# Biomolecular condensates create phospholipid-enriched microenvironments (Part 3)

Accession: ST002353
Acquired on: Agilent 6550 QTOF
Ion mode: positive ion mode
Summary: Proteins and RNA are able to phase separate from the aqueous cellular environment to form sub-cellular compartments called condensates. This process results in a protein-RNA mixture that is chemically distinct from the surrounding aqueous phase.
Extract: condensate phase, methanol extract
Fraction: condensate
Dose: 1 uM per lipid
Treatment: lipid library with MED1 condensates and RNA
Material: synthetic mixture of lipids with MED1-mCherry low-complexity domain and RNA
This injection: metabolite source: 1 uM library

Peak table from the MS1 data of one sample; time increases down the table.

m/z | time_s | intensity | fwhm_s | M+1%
149.060 | 37 | 2.9e4 | 6 | -
311.257 | 37 | 2.6e4 | 11 | -
299.258 | 37 | 2.2e4 | 7 | -
313.238 | 38 | 2.3e4 | 6 | -
213.185 | 39 | 4.0e4 | 42 | -
236.165 | 39 | 3.1e4 | 41 | -
308.188 | 39 | 2.4e4 | 9 | -
202.106 | 39 | 2.3e4 | 6 | -
325.273 | 39 | 2.2e4 | 6 | -
227.200 | 40 | 4.1e4 | 42 | -
239.163 | 40 | 2.9e4 | 7 | -
641.108 | 40 | 2.7e4 | 14 | -
280.191 | 40 | 2.6e4 | 42 | -
354.286 | 40 | 2.5e4 | 43 | -
322.295 | 40 | 2.4e4 | 6 | -
872.185 | 40 | 2.3e4 | 7 | -
253.264 | 41 | 3.3e4 | 16 | -
285.207 | 41 | 2.6e4 | 8 | -
323.185 | 41 | 2.4e4 | 9 | -
224.165 | 47 | 3.1e4 | 41 | -
143.082 | 48 | 4.3e4 | 16 | -
196.170 | 52 | 2.8e4 | 42 | -
307.300 | 53 | 4.3e4 | 27 | -
491.292 | 57 | 2.8e4 | 7 | -
308.188 | 57 | 2.1e4 | 20 | -
336.326 | 58 | 2.1e4 | 11 | -
934.640 | 59 | 3.2e4 | 14 | 63
706.453 | 59 | 2.4e4 | 15 | -
440.268 | 59 | 2.4e4 | 5 | -
903.379 | 60 | 4.1e4 | 13 | 55
452.395 | 60 | 2.9e4 | 9 | -
466.411 | 60 | 2.6e4 | 7 | -
553.274 | 60 | 2.4e4 | 9 | -
438.380 | 61 | 2.1e4 | 9 | -
432.239 | 62 | 4.1e4 | 39 | -
510.437 | 62 | 3.8e4 | 10 | -
372.239 | 62 | 2.9e4 | 16 | -
424.364 | 62 | 2.7e4 | 10 | -
211.133 | 62 | 2.0e4 | 17 | -
328.287 | 62 | 1.8e4 | 7 | -
154.086 | 63 | 4.2e4 | 40 | -
496.422 | 63 | 3.9e4 | 10 | -
213.149 | 63 | 3.4e4 | 42 | -
267.196 | 63 | 2.9e4 | 23 | -
249.185 | 63 | 2.9e4 | 24 | -
327.289 | 63 | 2.7e4 | 25 | -
229.144 | 63 | 2.4e4 | 23 | -
482.406 | 63 | 2.4e4 | 8 | -
341.270 | 63 | 2.3e4 | 25 | -
278.182 | 63 | 2.0e4 | 13 | -
287.226 | 63 | 1.8e4 | 7 | -
369.301 | 63 | 1.7e4 | 8 | -
312.188 | 64 | 4.1e4 | 13 | -
311.257 | 64 | 4.0e4 | 26 | -
254.175 | 64 | 4.0e4 | 40 | -
468.391 | 64 | 3.7e4 | 9 | -
257.176 | 64 | 3.2e4 | 42 | -
149.060 | 64 | 3.0e4 | 28 | -
317.056 | 64 | 2.7e4 | 20 | -
339.289 | 64 | 2.5e4 | 23 | -
300.255 | 64 | 2.1e4 | 19 | -
353.305 | 64 | 2.1e4 | 18 | -
316.250 | 64 | 1.8e4 | 6 | -
374.291 | 64 | 1.8e4 | 12 | -
309.204 | 64 | 1.7e4 | 4 | -
341.196 | 64 | 1.7e4 | 5 | -
540.447 | 65 | 3.5e4 | 7 | -
554.463 | 65 | 3.4e4 | 7 | -
285.207 | 65 | 3.3e4 | 31 | -
325.273 | 65 | 3.2e4 | 25 | -
299.223 | 65 | 3.0e4 | 26 | -
526.432 | 65 | 2.5e4 | 5 | -
199.134 | 65 | 2.3e4 | 18 | -
330.266 | 65 | 2.2e4 | 22 | -
251.199 | 65 | 2.1e4 | 17 | -
349.347 | 65 | 2.0e4 | 9 | -
286.239 | 65 | 2.0e4 | 19 | -
163.075 | 65 | 2.0e4 | 7 | -
267.229 | 65 | 2.0e4 | 8 | -
265.215 | 65 | 1.9e4 | 4 | -
243.195 | 65 | 1.9e4 | 9 | -
289.251 | 65 | 1.8e4 | 8 | -
329.271 | 65 | 1.8e4 | 5 | -
197.117 | 65 | 1.7e4 | 5 | -
109.101 | 65 | 1.6e4 | 4 | -
244.191 | 65 | 1.6e4 | 4 | -
363.362 | 65 | 1.6e4 | 4 | -
281.210 | 65 | 1.6e4 | 4 | -
255.232 | 66 | 4.3e4 | 42 | -
207.065 | 66 | 4.1e4 | 24 | -
297.279 | 66 | 3.8e4 | 42 | -
512.417 | 66 | 3.7e4 | 7 | -
276.194 | 66 | 3.7e4 | 22 | -
313.273 | 66 | 3.7e4 | 42 | -
271.191 | 66 | 3.5e4 | 40 | -
239.158 | 66 | 3.4e4 | 35 | -
371.315 | 66 | 3.4e4 | 27 | -
283.263 | 66 | 3.3e4 | 42 | -
313.237 | 66 | 3.2e4 | 27 | -
299.258 | 66 | 3.1e4 | 26 | -
323.185 | 66 | 2.6e4 | 26 | -
243.160 | 66 | 2.6e4 | 26 | -
309.171 | 66 | 2.6e4 | 18 | -
271.227 | 66 | 2.5e4 | 26 | -
341.305 | 66 | 2.5e4 | 24 | -
327.254 | 66 | 2.5e4 | 24 | -
223.169 | 66 | 2.4e4 | 21 | -
355.285 | 66 | 2.4e4 | 25 | -
222.121 | 66 | 2.4e4 | 24 | -
257.211 | 66 | 2.2e4 | 24 | -
161.096 | 66 | 2.1e4 | 14 | -
629.152 | 66 | 2.1e4 | 4 | -
372.315 | 66 | 2.0e4 | 16 | -
167.107 | 66 | 2.0e4 | 15 | -
253.179 | 66 | 1.9e4 | 17 | -
342.302 | 66 | 1.8e4 | 19 | -
253.215 | 66 | 1.8e4 | 6 | -
265.181 | 66 | 1.8e4 | 5 | -
328.212 | 66 | 1.7e4 | 4 | -
322.317 | 66 | 1.7e4 | 6 | -
356.318 | 66 | 1.6e4 | 4 | -
283.226 | 67 | 4.3e4 | 42 | -
598.489 | 67 | 3.3e4 | 5 | -
584.473 | 67 | 3.2e4 | 4 | -
236.128 | 67 | 2.8e4 | 21 | -
518.339 | 67 | 2.6e4 | 7 | -
570.456 | 67 | 2.4e4 | 4 | -
355.320 | 67 | 2.2e4 | 16 | -
111.044 | 67 | 1.8e4 | 4 | -
343.286 | 67 | 1.7e4 | 5 | -
623.328 | 68 | 3.7e4 | 8 | -
183.102 | 71 | 1.9e4 | 12 | -
265.253 | 71 | 1.8e4 | 16 | -
227.164 | 72 | 3.9e4 | 42 | -
195.138 | 72 | 3.2e4 | 42 | -
901.238 | 72 | 3.1e4 | 6 | -
342.228 | 72 | 3.0e4 | 42 | -
181.122 | 72 | 2.3e4 | 22 | -
322.295 | 72 | 2.2e4 | 16 | -
143.082 | 72 | 2.2e4 | 5 | -
305.271 | 72 | 2.1e4 | 15 | -
368.255 | 73 | 4.0e4 | 40 | -
370.259 | 73 | 3.3e4 | 42 | -
285.242 | 73 | 3.0e4 | 42 | -
246.171 | 73 | 2.4e4 | 24 | -
230.175 | 73 | 2.3e4 | 17 | -
314.271 | 73 | 2.2e4 | 22 | -
249.109 | 73 | 2.1e4 | 10 | -
301.240 | 73 | 1.9e4 | 16 | -
284.295 | 73 | 1.9e4 | 16 | -
346.259 | 73 | 1.8e4 | 17 | -
267.160 | 73 | 1.8e4 | 15 | -
381.986 | 74 | 2.9e4 | 7 | -
308.280 | 74 | 2.0e4 | 16 | -
219.174 | 77 | 2.4e4 | 9 | -
31.437 | 79 | 1.4e4 | 4 | -
30.553 | 79 | 1.2e4 | 4 | -
1336.576 | 79 | 1.1e4 | 5 | 164
31.556 | 80 | 2.1e4 | 5 | -
31.497 | 80 | 2.0e4 | 5 | -
695.444 | 80 | 1.6e4 | 5 | -
623.386 | 80 | 1.6e4 | 5 | -
31.616 | 80 | 1.5e4 | 4 | -
1221.046 | 80 | 1.5e4 | 4 | -
1342.924 | 80 | 1.5e4 | 4 | 89
31.676 | 80 | 9.8e3 | 4 | -
688.479 | 80 | 8.7e3 | 5 | -
670.469 | 80 | 8.3e3 | 5 | -
482.406 | 80 | 7.7e3 | 4 | -
708.511 | 80 | 7.1e3 | 4 | -
943.422 | 81 | 3.9e4 | 9 | 57
902.898 | 81 | 2.8e4 | 6 | -
647.459 | 81 | 1.8e4 | 6 | 52
547.459 | 81 | 1.7e4 | 4 | -
732.505 | 81 | 1.6e4 | 5 | -
611.365 | 81 | 1.4e4 | 5 | -
776.530 | 81 | 1.3e4 | 4 | -
586.439 | 81 | 1.1e4 | 5 | -
575.489 | 81 | 1.0e4 | 4 | -
907.350 | 81 | 8.3e3 | 6 | -
548.503 | 81 | 6.6e3 | 4 | -
474.319 | 82 | 2.8e4 | 4 | -
260.184 | 82 | 8.8e3 | 5 | -
225.184 | 82 | 6.7e3 | 5 | -
351.221 | 82 | 6.0e3 | 5 | -
309.206 | 82 | 6.0e3 | 4 | -
281.248 | 83 | 1.6e4 | 4 | -
133.101 | 84 | 4.2e4 | 4 | -
767.508 | 85 | 4.0e4 | 5 | -
407.302 | 86 | 2.7e4 | 12 | -
668.351 | 87 | 3.9e4 | 7 | -
191.143 | 88 | 3.7e4 | 12 | -
173.132 | 88 | 3.2e4 | 10 | -
673.660 | 89 | 2.7e4 | 10 | -
647.645 | 90 | 2.3e4 | 10 | -
312.325 | 90 | 2.2e4 | 9 | -
409.282 | 91 | 3.4e4 | 7 | -
324.289 | 92 | 3.5e4 | 7 | -
366.300 | 92 | 3.3e4 | 12 | -
319.298 | 92 | 2.4e4 | 8 | -
333.299 | 92 | 1.9e4 | 7 | -
354.228 | 93 | 3.1e4 | 8 | -
249.184 | 93 | 2.7e4 | 4 | -
225.194 | 93 | 2.0e4 | 4 | -
871.380 | 93 | 1.9e4 | 10 | -
298.274 | 93 | 1.8e4 | 8 | -
337.202 | 93 | 1.6e4 | 10 | -
508.457 | 94 | 3.1e4 | 4 | -
296.258 | 94 | 3.0e4 | 7 | -
329.196 | 94 | 2.2e4 | 6 | -
282.278 | 94 | 1.8e4 | 7 | -
274.166 | 94 | 1.4e4 | 8 | -
380.338 | 95 | 4.4e4 | 5 | 34
372.346 | 95 | 4.1e4 | 7 | -
256.227 | 95 | 3.9e4 | 9 | -
278.249 | 95 | 1.8e4 | 7 | -
122.096 | 95 | 1.7e4 | 9 | -
280.261 | 95 | 1.6e4 | 4 | -
268.226 | 95 | 1.1e4 | 4 | -
363.310 | 96 | 2.1e4 | 5 | -
480.426 | 96 | 2.0e4 | 4 | -
89.070 | 96 | 1.6e4 | 8 | -
307.299 | 96 | 1.3e4 | 7 | -
196.169 | 96 | 1.2e4 | 6 | -
928.429 | 96 | 9.2e3 | 4 | -
211.169 | 97 | 4.2e4 | 15 | -
193.158 | 97 | 3.9e4 | 15 | -
386.326 | 97 | 3.3e4 | 10 | -
223.205 | 97 | 3.0e4 | 13 | -
240.195 | 97 | 2.3e4 | 6 | -
95.085 | 97 | 2.2e4 | 14 | -
444.334 | 97 | 2.2e4 | 4 | -
263.235 | 97 | 2.0e4 | 21 | -
213.184 | 97 | 1.9e4 | 9 | -
109.101 | 97 | 1.8e4 | 8 | -
97.064 | 97 | 1.7e4 | 8 | -
239.162 | 97 | 1.7e4 | 17 | -
175.148 | 97 | 1.7e4 | 6 | -
382.294 | 97 | 1.6e4 | 5 | -
291.262 | 97 | 1.5e4 | 7 | -
354.285 | 97 | 1.5e4 | 8 | -
267.196 | 97 | 1.5e4 | 6 | -
199.169 | 97 | 1.4e4 | 7 | -
257.176 | 97 | 1.4e4 | 7 | -
171.138 | 97 | 1.3e4 | 7 | -
285.240 | 97 | 1.3e4 | 5 | -
229.145 | 97 | 1.3e4 | 7 | -
111.044 | 97 | 1.2e4 | 5 | -
215.128 | 97 | 1.0e4 | 4 | -
193.122 | 97 | 9.6e3 | 6 | -
259.158 | 97 | 9.4e3 | 4 | -
242.211 | 98 | 3.7e4 | 14 | -
254.211 | 98 | 3.5e4 | 17 | -
444.379 | 98 | 3.4e4 | 17 | 30
629.152 | 98 | 2.7e4 | 8 | -
272.222 | 98 | 2.6e4 | 10 | -
123.080 | 98 | 2.6e4 | 11 | -
295.186 | 98 | 2.4e4 | 6 | -
250.179 | 98 | 2.4e4 | 6 | -
254.175 | 98 | 2.3e4 | 8 | -
195.137 | 98 | 2.1e4 | 9 | -
335.320 | 98 | 1.9e4 | 7 | -
169.086 | 98 | 1.6e4 | 7 | -
213.149 | 98 | 1.6e4 | 7 | -
370.258 | 98 | 1.6e4 | 7 | -
271.192 | 98 | 1.6e4 | 7 | -
273.172 | 98 | 1.5e4 | 6 | -
267.159 | 98 | 1.5e4 | 8 | -
211.133 | 98 | 1.5e4 | 8 | -
325.274 | 98 | 1.4e4 | 7 | -
223.169 | 98 | 1.4e4 | 6 | -
167.107 | 98 | 1.3e4 | 6 | -
297.277 | 98 | 1.3e4 | 7 | -
280.190 | 98 | 1.3e4 | 6 | -
236.164 | 98 | 1.3e4 | 7 | -
323.185 | 98 | 1.3e4 | 7 | -
286.242 | 98 | 1.3e4 | 5 | -
283.263 | 98 | 1.3e4 | 5 | -
149.059 | 98 | 1.2e4 | 5 | -
364.283 | 98 | 1.2e4 | 7 | -
271.226 | 98 | 1.2e4 | 5 | -
243.161 | 98 | 1.2e4 | 4 | -
197.154 | 98 | 1.2e4 | 5 | -
230.175 | 98 | 1.1e4 | 7 | -
341.269 | 98 | 1.1e4 | 6 | -
212.167 | 98 | 1.1e4 | 6 | -
123.116 | 98 | 1.1e4 | 5 | -
275.164 | 98 | 1.1e4 | 4 | -
246.171 | 98 | 1.1e4 | 5 | -
141.091 | 98 | 1.1e4 | 7 | -
330.265 | 98 | 1.1e4 | 4 | -
277.246 | 98 | 1.1e4 | 5 | -
153.091 | 98 | 1.0e4 | 6 | -
314.271 | 98 | 1.0e4 | 5 | -
292.225 | 98 | 1.0e4 | 7 | -
302.198 | 98 | 1.0e4 | 5 | -
253.180 | 98 | 1.0e4 | 5 | -
121.051 | 98 | 1.0e4 | 8 | -
388.340 | 98 | 1.0e4 | 4 | -
264.195 | 98 | 1.0e4 | 6 | -
235.169 | 98 | 1.0e4 | 6 | -
185.153 | 98 | 1.0e4 | 5 | -
227.129 | 98 | 1.0e4 | 4 | -
342.301 | 98 | 1.0e4 | 6 | -
199.134 | 98 | 9.6e3 | 5 | -
254.141 | 98 | 9.3e3 | 5 | -
374.296 | 98 | 9.2e3 | 5 | -
179.107 | 98 | 9.2e3 | 5 | -
210.156 | 98 | 9.0e3 | 5 | -
163.075 | 98 | 8.8e3 | 4 | -
281.175 | 98 | 7.6e3 | 4 | -
524.452 | 99 | 4.0e4 | 4 | -
200.165 | 99 | 3.2e4 | 6 | -
332.185 | 99 | 2.5e4 | 6 | -
773.587 | 99 | 2.2e4 | 8 | -
307.201 | 99 | 2.0e4 | 7 | -
309.208 | 99 | 1.9e4 | 6 | -
384.311 | 99 | 1.7e4 | 8 | -
313.163 | 99 | 1.7e4 | 5 | -
311.256 | 99 | 1.6e4 | 7 | -
183.101 | 99 | 1.6e4 | 7 | -
236.128 | 99 | 1.5e4 | 7 | -
299.218 | 99 | 1.5e4 | 7 | -
173.083 | 99 | 1.4e4 | 4 | -
346.010 | 99 | 1.4e4 | 7 | -
137.095 | 99 | 1.3e4 | 7 | -
256.192 | 99 | 1.3e4 | 5 | -
342.227 | 99 | 1.3e4 | 7 | -
428.383 | 99 | 1.2e4 | 5 | -
392.313 | 99 | 1.2e4 | 6 | -
346.269 | 99 | 1.2e4 | 6 | -
121.101 | 99 | 1.2e4 | 4 | -
355.277 | 99 | 1.2e4 | 6 | -
335.221 | 99 | 1.1e4 | 7 | -
269.139 | 99 | 1.1e4 | 6 | -
327.253 | 99 | 1.1e4 | 6 | -
217.106 | 99 | 1.0e4 | 6 | -
298.200 | 99 | 1.0e4 | 6 | -
239.125 | 99 | 1.0e4 | 6 | -
197.118 | 99 | 1.0e4 | 4 | -
210.117 | 99 | 9.5e3 | 4 | -
238.180 | 99 | 9.5e3 | 5 | -
203.106 | 99 | 8.6e3 | 4 | -
984.730 | 100 | 4.2e4 | 4 | -
955.709 | 100 | 4.2e4 | 4 | -
720.541 | 100 | 3.6e4 | 4 | -
701.193 | 100 | 3.2e4 | 4 | 130
580.442 | 100 | 2.8e4 | 4 | -
317.056 | 100 | 2.6e4 | 9 | -
740.552 | 100 | 2.6e4 | 7 | -
284.185 | 100 | 1.9e4 | 4 | -
383.983 | 100 | 1.7e4 | 7 | -
301.218 | 100 | 1.5e4 | 8 | -
358.296 | 100 | 8.6e3 | 4 | -
868.647 | 101 | 4.0e4 | 3 | -
926.689 | 101 | 3.9e4 | 4 | -
810.605 | 101 | 3.6e4 | 3 | -
402.321 | 101 | 2.9e4 | 4 | -
258.206 | 101 | 2.6e4 | 8 | -
319.226 | 101 | 2.4e4 | 44 | -
774.587 | 101 | 2.1e4 | 7 | -
267.124 | 101 | 1.0e4 | 5 | -
278.211 | 101 | 9.3e3 | 6 | -
270.208 | 101 | 8.1e3 | 4 | -
302.231 | 102 | 1.6e4 | 6 | -
764.545 | 103 | 3.1e4 | 6 | -
589.519 | 103 | 2.7e4 | 8 | -
775.552 | 103 | 2.2e4 | 8 | -
700.557 | 104 | 4.2e4 | 4 | -
329.244 | 104 | 4.1e4 | 5 | -
563.503 | 104 | 2.5e4 | 10 | -
224.165 | 104 | 2.5e4 | 16 | -
766.557 | 104 | 2.4e4 | 11 | -
943.421 | 104 | 2.2e4 | 6 | -
177.088 | 105 | 3.0e4 | 32 | -
678.479 | 105 | 2.5e4 | 4 | -
887.375 | 105 | 1.7e4 | 24 | -
143.081 | 105 | 1.4e4 | 25 | -
396.394 | 105 | 1.3e4 | 5 | -
281.247 | 106 | 2.5e4 | 43 | -
410.267 | 106 | 2.5e4 | 4 | -
675.424 | 107 | 2.2e4 | 8 | -
903.398 | 107 | 1.8e4 | 21 | -
644.494 | 109 | 4.0e4 | 4 | -
150.988 | 109 | 3.9e4 | 15 | -
722.506 | 109 | 2.4e4 | 4 | -
590.207 | 111 | 2.3e4 | 7 | -
573.180 | 111 | 2.3e4 | 7 | -
788.609 | 112 | 3.0e4 | 7 | 48
314.096 | 113 | 1.9e4 | 27 | -
860.667 | 115 | 4.3e4 | 14 | 51
89.034 | 115 | 2.8e4 | 51 | -
688.521 | 115 | 1.6e4 | 8 | -
492.389 | 115 | 1.3e4 | 14 | -
249.109 | 115 | 1.1e4 | 16 | -
235.169 | 115 | 1.1e4 | 33 | -
321.129 | 116 | 4.3e4 | 22 | -
329.095 | 116 | 3.1e4 | 33 | -
335.229 | 116 | 1.2e4 | 32 | -
372.239 | 116 | 1.1e4 | 30 | -
